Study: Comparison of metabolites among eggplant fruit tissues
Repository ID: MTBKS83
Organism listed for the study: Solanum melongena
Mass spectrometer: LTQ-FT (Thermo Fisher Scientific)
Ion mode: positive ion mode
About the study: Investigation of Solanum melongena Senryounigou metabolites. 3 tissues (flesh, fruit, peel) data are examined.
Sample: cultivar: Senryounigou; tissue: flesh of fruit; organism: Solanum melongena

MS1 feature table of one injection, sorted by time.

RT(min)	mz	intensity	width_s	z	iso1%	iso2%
10.93	1147.810	3.0e2	33	-	-	-
10.98	188.017	4.8e2	88	-	-	-
10.98	1139.522	3.4e2	46	-	-	-
11.03	810.395	1.1e3	89	-	-	-
11.03	391.277	3.5e2	36	-	-	-
11.09	308.001	4.0e2	43	-	-	-
11.09	1101.503	2.4e2	30	-	-	-
11.14	377.044	4.9e2	21	-	-	-
11.14	523.383	4.0e2	18	-	-	-
11.14	1121.737	3.4e2	39	-	-	-
11.14	1101.864	2.7e2	27	-	-	-
11.19	811.395	4.7e2	42	-	-	-
11.19	173.128	4.5e2	33	-	-	-
11.19	1119.646	4.1e2	27	-	-	-
11.19	377.031	3.3e2	33	-	-	-
11.24	811.376	8.5e2	128	-	-	-
11.24	810.851	7.0e2	27	-	-	-
11.24	392.288	6.5e2	36	-	-	-
11.24	612.210	5.1e2	15	-	-	-
11.24	811.328	4.8e2	85	-	-	-
11.29	378.016	1.1e3	73	-	-	-
11.29	378.029	7.5e2	39	-	-	-
11.29	608.775	4.9e2	21	-	-	-
11.29	625.292	4.8e2	24	-	-	-
11.34	551.833	4.2e2	30	-	-	-
11.34	304.628	2.6e2	18	-	-	-
11.39	551.866	3.8e2	15	-	-	-
11.44	552.356	8.3e2	73	-	-	-
11.44	1118.643	7.3e2	18	-	-	-
11.44	608.273	3.7e2	30	-	-	-
11.49	1118.774	1.3e3	172	-	-	-
11.49	610.299	8.3e2	135	-	-	-
11.53	1102.748	1.3e3	289	-	-	-
11.53	405.448	7.1e2	151	-	-	-
11.53	609.320	5.8e2	112	-	-	-
11.58	609.267	2.0e3	123	-	-	-
11.58	522.378	1.9e3	11	-	-	-
11.58	523.383	1.2e3	16	-	-	-
11.58	376.019	9.2e2	28	-	-	-
11.58	610.311	7.9e2	57	-	-	-
